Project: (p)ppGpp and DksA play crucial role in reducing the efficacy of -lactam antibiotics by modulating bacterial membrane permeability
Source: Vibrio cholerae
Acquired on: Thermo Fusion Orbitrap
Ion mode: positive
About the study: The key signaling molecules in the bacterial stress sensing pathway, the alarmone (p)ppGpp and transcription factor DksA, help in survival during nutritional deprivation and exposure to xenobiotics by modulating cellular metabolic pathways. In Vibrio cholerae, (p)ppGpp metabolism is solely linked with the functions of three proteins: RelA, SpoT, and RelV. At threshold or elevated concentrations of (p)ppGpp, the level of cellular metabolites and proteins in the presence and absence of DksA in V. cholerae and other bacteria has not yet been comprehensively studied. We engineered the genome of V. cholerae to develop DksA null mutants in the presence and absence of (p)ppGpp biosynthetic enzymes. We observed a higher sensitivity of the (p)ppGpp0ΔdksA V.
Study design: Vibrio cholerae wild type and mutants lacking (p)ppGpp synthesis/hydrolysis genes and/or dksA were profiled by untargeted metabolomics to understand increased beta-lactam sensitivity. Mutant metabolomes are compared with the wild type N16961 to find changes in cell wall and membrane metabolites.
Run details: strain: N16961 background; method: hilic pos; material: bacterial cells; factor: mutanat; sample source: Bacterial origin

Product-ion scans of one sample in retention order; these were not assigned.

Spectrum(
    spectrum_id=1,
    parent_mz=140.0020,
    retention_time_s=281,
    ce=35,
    peak_mz=[130.521, 77.253, 73.500, 69.034, 63.139, 62.346, 62.334, 60.500, 59.293, 54.096, 51.196, 50.312],
    I=[51.17, 49.63, 48.56, 100.00, 44.85, 48.88, 53.91, 45.09, 45.78, 48.61, 48.54, 43.95]
)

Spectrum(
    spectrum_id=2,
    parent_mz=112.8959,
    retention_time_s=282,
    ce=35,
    peak_mz=[112.896, 74.077],
    I=[100.00, 47.81]
)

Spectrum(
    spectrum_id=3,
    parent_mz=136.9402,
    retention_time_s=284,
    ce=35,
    peak_mz=[119.036, 95.936, 94.040, 81.070, 78.025],
    I=[100.00, 37.89, 61.41, 48.59, 41.62]
)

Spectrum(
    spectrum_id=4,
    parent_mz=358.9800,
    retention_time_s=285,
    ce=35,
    peak_mz=[358.982, 355.181, 272.074, 243.915, 229.973, 197.862, 193.975, 154.025, 151.000, 116.053, 112.896, 88.022, 85.966, 76.066, 59.991],
    I=[45.39, 8.75, 8.45, 9.45, 24.66, 8.29, 8.97, 9.53, 8.69, 100.00, 9.92, 53.91, 8.95, 9.61, 19.35]
)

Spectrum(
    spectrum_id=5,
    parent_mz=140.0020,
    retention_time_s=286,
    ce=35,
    peak_mz=[103.058, 69.034, 65.997, 63.062, 53.987],
    I=[88.72, 89.89, 100.00, 87.79, 96.68]
)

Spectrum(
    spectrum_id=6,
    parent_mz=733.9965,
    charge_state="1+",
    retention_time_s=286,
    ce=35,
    peak_mz=[677.031, 509.963, 502.302, 398.451, 133.934, 112.896, 91.967, 72.044, 51.907],
    I=[43.92, 43.60, 54.00, 45.12, 47.36, 100.00, 47.73, 44.04, 44.90]
)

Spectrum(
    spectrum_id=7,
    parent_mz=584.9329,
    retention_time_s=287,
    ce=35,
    peak_mz=[538.137, 509.321, 205.152, 197.766, 157.161, 127.079, 112.896, 104.981, 99.096, 86.037, 68.898],
    I=[40.55, 46.88, 39.09, 34.50, 36.43, 35.35, 100.00, 34.25, 31.30, 35.69, 37.40]
)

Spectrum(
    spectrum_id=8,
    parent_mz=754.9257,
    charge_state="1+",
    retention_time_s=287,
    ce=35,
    peak_mz=[655.943, 646.832, 604.178, 530.859, 516.017, 474.714, 349.666, 220.837, 175.887, 168.988, 166.204, 114.894, 112.896, 59.966],
    I=[37.72, 43.53, 51.07, 45.73, 48.75, 47.71, 43.75, 41.28, 44.78, 41.38, 38.94, 58.06, 100.00, 41.33]
)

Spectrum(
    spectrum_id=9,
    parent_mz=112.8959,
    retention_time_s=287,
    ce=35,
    peak_mz=[112.896, 66.608, 60.078, 52.615],
    I=[100.00, 31.30, 35.84, 36.99]
)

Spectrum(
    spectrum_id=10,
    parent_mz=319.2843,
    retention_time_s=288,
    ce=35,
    peak_mz=[266.313, 112.896, 59.049, 57.070],
    I=[16.48, 100.00, 34.40, 16.28]
)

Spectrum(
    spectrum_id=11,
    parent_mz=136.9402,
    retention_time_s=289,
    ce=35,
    peak_mz=[119.036, 77.934, 56.961],
    I=[100.00, 29.89, 27.32]
)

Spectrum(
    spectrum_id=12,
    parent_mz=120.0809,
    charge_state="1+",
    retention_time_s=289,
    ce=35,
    peak_mz=[120.081, 103.055, 95.049, 87.983, 79.022, 67.945],
    I=[80.22, 100.00, 39.94, 29.17, 33.25, 31.49]
)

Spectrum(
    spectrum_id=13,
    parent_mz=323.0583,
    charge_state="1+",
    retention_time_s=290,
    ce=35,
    peak_mz=[323.060, 246.311, 236.246, 196.835, 183.831, 117.837, 114.893, 114.027, 112.896, 89.060],
    I=[29.74, 20.59, 20.52, 20.48, 19.82, 19.19, 81.45, 21.18, 100.00, 22.74]
)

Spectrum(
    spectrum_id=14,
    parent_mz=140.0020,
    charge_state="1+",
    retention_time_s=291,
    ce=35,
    peak_mz=[78.927, 76.106, 69.034, 54.005],
    I=[100.00, 81.59, 91.50, 81.30]
)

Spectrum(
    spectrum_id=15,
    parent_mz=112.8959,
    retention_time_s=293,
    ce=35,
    peak_mz=[112.896, 64.021],
    I=[100.00, 34.27]
)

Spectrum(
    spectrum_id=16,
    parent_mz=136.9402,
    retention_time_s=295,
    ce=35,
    peak_mz=[119.036],
    I=[100.00]
)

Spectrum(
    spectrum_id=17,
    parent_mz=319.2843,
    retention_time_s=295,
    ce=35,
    peak_mz=[276.142, 207.247, 158.178, 119.994, 112.896, 108.147, 99.044, 61.044, 59.049, 54.067],
    I=[16.77, 18.44, 19.30, 17.43, 100.00, 16.30, 16.87, 18.29, 46.63, 20.00]
)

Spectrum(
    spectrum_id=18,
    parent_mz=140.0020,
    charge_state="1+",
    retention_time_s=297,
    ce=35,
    peak_mz=[101.689, 96.359, 86.945, 73.570, 71.559, 69.034, 62.393, 61.087, 51.636, 51.260],
    I=[50.44, 43.02, 52.20, 51.56, 49.68, 100.00, 44.41, 49.93, 47.34, 63.28]
)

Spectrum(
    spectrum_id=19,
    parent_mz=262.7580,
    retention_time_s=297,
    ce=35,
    peak_mz=[250.156, 232.821, 124.075, 114.893, 112.896, 60.053, 59.049],
    I=[5.90, 7.16, 6.33, 45.95, 100.00, 7.73, 25.34]
)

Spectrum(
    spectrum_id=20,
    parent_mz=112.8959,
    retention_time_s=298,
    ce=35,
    peak_mz=[112.896, 95.024, 61.939, 56.899],
    I=[100.00, 61.71, 44.65, 38.92]
)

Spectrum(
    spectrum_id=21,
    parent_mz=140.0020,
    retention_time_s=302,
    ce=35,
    peak_mz=[69.034, 64.944, 57.061],
    I=[100.00, 61.82, 74.76]
)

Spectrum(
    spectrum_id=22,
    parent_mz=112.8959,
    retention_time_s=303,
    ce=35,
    peak_mz=[112.896, 77.965],
    I=[100.00, 42.93]
)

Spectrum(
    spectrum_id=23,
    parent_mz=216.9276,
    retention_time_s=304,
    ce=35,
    peak_mz=[193.460, 188.171, 176.058, 135.478, 121.207, 114.825, 90.370, 68.529],
    I=[80.91, 85.74, 100.00, 82.08, 90.72, 78.17, 81.64, 86.47]
)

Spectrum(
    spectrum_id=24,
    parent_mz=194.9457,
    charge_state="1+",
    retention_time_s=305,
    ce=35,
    peak_mz=[135.044, 81.049, 71.952],
    I=[84.38, 49.37, 100.00]
)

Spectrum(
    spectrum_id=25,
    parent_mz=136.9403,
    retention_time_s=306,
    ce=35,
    peak_mz=[119.036, 94.041, 72.053, 51.060],
    I=[100.00, 29.46, 18.76, 19.91]
)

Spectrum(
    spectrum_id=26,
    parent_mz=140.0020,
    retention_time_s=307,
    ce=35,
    peak_mz=[136.118, 129.029, 112.953, 78.873, 71.064, 68.061, 64.904],
    I=[96.48, 88.82, 94.63, 82.57, 86.67, 100.00, 94.87]
)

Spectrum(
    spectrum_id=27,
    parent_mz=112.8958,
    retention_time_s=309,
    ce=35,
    peak_mz=[112.896, 95.024, 67.975, 55.938],
    I=[100.00, 53.49, 33.09, 33.38]
)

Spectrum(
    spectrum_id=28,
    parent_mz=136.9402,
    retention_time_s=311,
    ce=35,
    peak_mz=[119.036, 67.029, 59.887],
    I=[100.00, 24.39, 25.92]
)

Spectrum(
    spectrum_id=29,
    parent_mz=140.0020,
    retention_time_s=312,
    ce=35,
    peak_mz=[131.163, 126.087, 115.116, 88.961, 69.034],
    I=[66.60, 63.43, 100.00, 67.14, 66.80]
)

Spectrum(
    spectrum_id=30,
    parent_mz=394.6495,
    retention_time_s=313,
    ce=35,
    peak_mz=[377.264, 304.013, 288.013, 167.189, 120.081, 114.893, 113.077, 112.896, 93.075, 82.921, 70.941],
    I=[24.08, 8.01, 7.06, 7.45, 7.87, 29.30, 7.42, 100.00, 7.69, 6.68, 6.95]
)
